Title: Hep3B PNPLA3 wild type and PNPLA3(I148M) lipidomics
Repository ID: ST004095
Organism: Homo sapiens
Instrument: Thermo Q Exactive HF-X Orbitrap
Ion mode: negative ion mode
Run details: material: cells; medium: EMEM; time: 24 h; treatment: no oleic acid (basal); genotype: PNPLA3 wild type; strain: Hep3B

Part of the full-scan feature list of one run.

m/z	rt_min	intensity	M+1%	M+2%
798.6043	15.77	1.2e6	38	-
797.6029	15.77	1.2e6	-	-
793.6291	15.77	1.0e6	45	16
725.6415	15.77	7.7e5	53	15
987.6334	15.77	4.2e5	-	-
925.6629	15.79	3.2e6	52	16
797.6557	15.79	1.3e6	56	13
993.6505	15.80	7.6e5	57	20
772.5864	15.83	3.0e6	48	14
664.5888	15.88	9.1e6	45	11
732.5763	15.88	6.0e6	47	12
1166.7781	15.88	1.1e6	62	28
846.6002	15.88	5.6e5	42	-
618.5825	15.88	5.3e5	49	16
828.6576	15.91	7.8e6	54	16
896.6445	15.91	1.7e6	55	17
782.6514	15.91	5.4e5	45	16
848.6168	15.97	1.5e6	55	16
861.6421	16.01	5.6e5	-	-
886.6546	16.01	5.0e5	61	-
899.6473	16.03	1.5e6	52	18
831.6603	16.04	1.7e7	52	15
771.6367	16.04	6.8e5	47	18
967.6349	16.04	4.3e5	58	19
860.6386	16.06	1.0e6	-	-
834.6226	16.12	5.2e5	55	-
678.6042	16.13	3.5e6	45	11
705.5764	16.13	6.0e5	46	11
637.5889	16.13	5.7e5	45	13
746.5895	16.15	3.3e6	50	13
1383.8719	16.15	1.8e6	78	39
822.6023	16.18	3.9e6	51	17
854.6729	16.18	1.9e6	55	21
922.6607	16.18	4.7e5	53	29
1196.7887	16.19	8.5e5	77	29
746.6148	16.31	6.4e5	33	-
720.5764	16.33	1.3e6	47	12
652.5888	16.34	1.3e6	47	13
925.6631	16.34	1.1e6	55	28
857.6758	16.35	1.2e7	54	26
1180.7939	16.47	5.7e6	67	29
1248.7806	16.47	7.5e5	72	31
692.6201	16.50	6.7e5	39	10
871.6915	16.52	6.7e5	-	-
910.6598	16.53	4.3e5	56	27
678.6044	16.55	2.4e6	51	15
842.6731	16.55	2.3e6	55	17
746.5881	16.55	8.5e5	50	18
874.7001	16.55	4.7e5	52	15
692.6201	16.71	3.0e7	48	12
760.6076	16.71	1.8e7	50	14
682.5914	16.71	2.1e6	52	36
646.6141	16.71	1.5e6	47	12
709.6106	16.71	1.3e6	47	12
676.6250	16.71	6.5e5	56	11
1018.7414	16.73	8.8e5	62	28
806.6029	16.74	7.1e5	55	20
1011.8713	16.77	6.0e5	62	28
845.6757	16.79	5.4e6	54	16
872.6842	16.79	1.3e6	54	17
1079.8581	16.79	4.3e5	67	30
882.7044	16.85	9.9e5	58	21
650.6096	16.86	8.8e5	42	10
913.6631	16.86	5.6e5	-	-
718.5976	16.86	5.0e5	52	-
666.6046	16.88	1.3e7	48	12
734.5922	16.88	9.4e6	47	12
656.5758	16.88	1.2e6	46	36
683.5944	16.88	7.4e5	42	-
620.5984	16.88	7.3e5	41	9
826.6336	16.97	4.8e5	51	19
874.6335	17.05	6.3e5	55	-
856.6886	17.08	1.5e7	54	16
924.6760	17.08	3.7e6	50	16
810.6822	17.09	9.8e5	51	17
760.6075	17.11	1.4e7	49	15
646.6139	17.11	1.1e6	41	11
692.6201	17.12	1.9e7	49	13
885.7069	17.12	1.5e6	56	17
682.5914	17.12	1.5e6	51	38
709.6106	17.12	1.1e6	45	12
806.5978	17.12	5.7e5	64	18
384.9353	17.17	4.4e5	-	-
706.6358	17.23	9.3e5	43	13
774.6232	17.23	7.9e5	48	13
850.6333	17.29	2.3e6	58	17
859.6914	17.32	2.3e7	55	17
927.6786	17.32	2.4e6	59	19
995.6661	17.32	7.3e5	53	19
1011.8711	17.34	1.3e6	69	26
1079.8583	17.34	9.1e5	73	26
799.6677	17.34	8.1e5	55	17
800.6176	17.36	6.6e5	49	-
1208.8252	17.39	4.2e5	66	23
680.6199	17.44	5.9e6	47	12
748.6074	17.44	4.1e6	50	12
670.5915	17.44	4.2e5	44	31
1310.1201	17.48	4.5e5	90	36
678.6406	17.59	5.1e5	40	11
706.6357	17.63	4.9e5	51	10
720.6513	17.68	2.0e6	50	13
788.6390	17.69	1.5e6	49	14
652.6253	17.72	4.9e5	54	13
694.6356	17.90	4.0e7	49	13
762.6232	17.90	1.9e7	49	12
684.6068	17.90	2.7e6	50	38
648.6296	17.90	2.3e6	45	13
678.6407	17.90	1.6e6	48	11
711.6259	17.90	1.3e6	52	14
808.6132	17.90	7.6e5	57	24
884.7199	17.92	1.4e6	66	16
873.7070	17.96	5.2e5	55	17
828.6493	18.08	6.0e5	53	17
696.6515	18.19	4.4e5	52	11
1369.9168	18.21	1.3e6	80	36
1395.9323	18.31	2.2e6	88	40
708.6515	18.33	1.1e6	55	15
776.6389	18.33	5.9e5	60	17
1421.9485	18.42	1.9e6	89	42
1447.9638	18.52	9.3e5	98	43
887.7226	18.52	4.2e5	61	20
680.6565	18.60	1.1e6	44	10
1371.9322	18.64	1.0e6	81	38
722.6672	18.67	2.1e6	51	13
790.6546	18.67	8.6e5	48	16
1397.9479	18.72	3.2e6	85	40
1419.9299	18.72	6.0e5	76	-
1423.9638	18.82	4.0e6	85	40
1445.9455	18.82	6.7e5	88	-
1449.9792	18.90	1.9e6	93	44
1411.9640	18.96	4.3e5	80	41
1399.9631	19.11	1.6e6	82	39
228.9054	19.11	4.7e5	-	-
1425.9793	19.16	3.6e6	88	42
1447.9616	19.16	6.7e5	80	-
1451.9949	19.25	2.6e6	93	44
1473.9768	19.25	4.5e5	98	-
1401.9785	19.52	4.8e5	78	43
1427.9944	19.59	9.0e5	81	40
1454.0096	19.59	7.3e5	84	40
271.0159	19.68	9.5e5	6	-
248.9601	19.69	4.1e7	4	-
226.9781	19.69	1.7e6	5	-
264.9343	19.69	6.5e5	-	-
848.7715	19.69	4.8e5	51	-
310.9309	19.69	4.5e5	-	-
316.9477	19.71	1.0e6	6	-
1403.9945	19.95	5.7e5	85	40
329.0325	19.96	4.4e5	9	-
384.9353	19.98	3.2e6	-	-
368.9614	19.98	5.6e5	7	-
520.9099	20.15	2.1e6	-	-
452.9227	20.17	4.4e5	6	-
248.9720	20.17	4.4e5	-	-
901.7503	20.21	4.7e5	67	21
875.7348	20.24	1.2e6	57	18
849.7190	20.26	6.5e5	61	17
242.9433	20.29	7.2e5	6	-
264.9343	20.31	7.5e5	-	-
384.9352	20.52	3.9e6	7	2
520.9099	20.52	2.8e6	-	-
368.9614	20.52	6.7e5	-	-
232.9863	20.52	5.3e5	-	-
452.9226	20.63	4.6e5	-	-
929.7816	20.69	7.6e5	57	22
903.7660	20.73	2.6e6	59	21
877.7503	20.76	2.1e6	58	21
851.7347	20.79	4.2e5	51	17
248.9601	20.83	3.9e7	-	-
520.9099	20.88	3.1e6	9	-
248.9721	20.89	5.3e5	-	-
384.9352	20.97	4.0e6	-	-
249.9635	20.97	1.8e6	-	-
368.9614	20.97	6.9e5	-	-
452.9226	20.97	4.9e5	-	-
248.9720	21.13	5.7e5	-	-
264.9343	21.16	7.4e5	-	-
931.7975	21.18	4.8e5	68	26
905.7819	21.22	8.3e5	65	21
316.9477	21.29	1.2e6	7	2
248.9721	21.31	5.1e5	-	-
452.9227	21.32	5.0e5	-	-
248.9722	21.62	5.6e5	-	-
384.9353	21.63	4.0e6	7	2
520.9099	21.63	3.2e6	-	-
368.9614	21.63	6.9e5	9	-
329.0325	21.63	4.9e5	-	-
248.9602	21.96	2.5e7	5	1
368.9615	21.96	6.2e5	-	-
384.9353	21.98	3.3e6	7	2
520.9099	21.98	2.9e6	-	-
226.9781	22.02	9.4e5	-	-
271.0160	22.02	4.3e5	-	-
248.9723	22.04	4.6e5	-	-
329.0326	22.05	4.4e5	-	-
212.9104	22.17	4.3e5	-	-
813.5979	22.20	5.3e5	51	16
248.9722	22.31	4.3e5	-	-
746.6137	23.35	1.1e6	-	-
730.6189	23.35	1.0e6	27	6
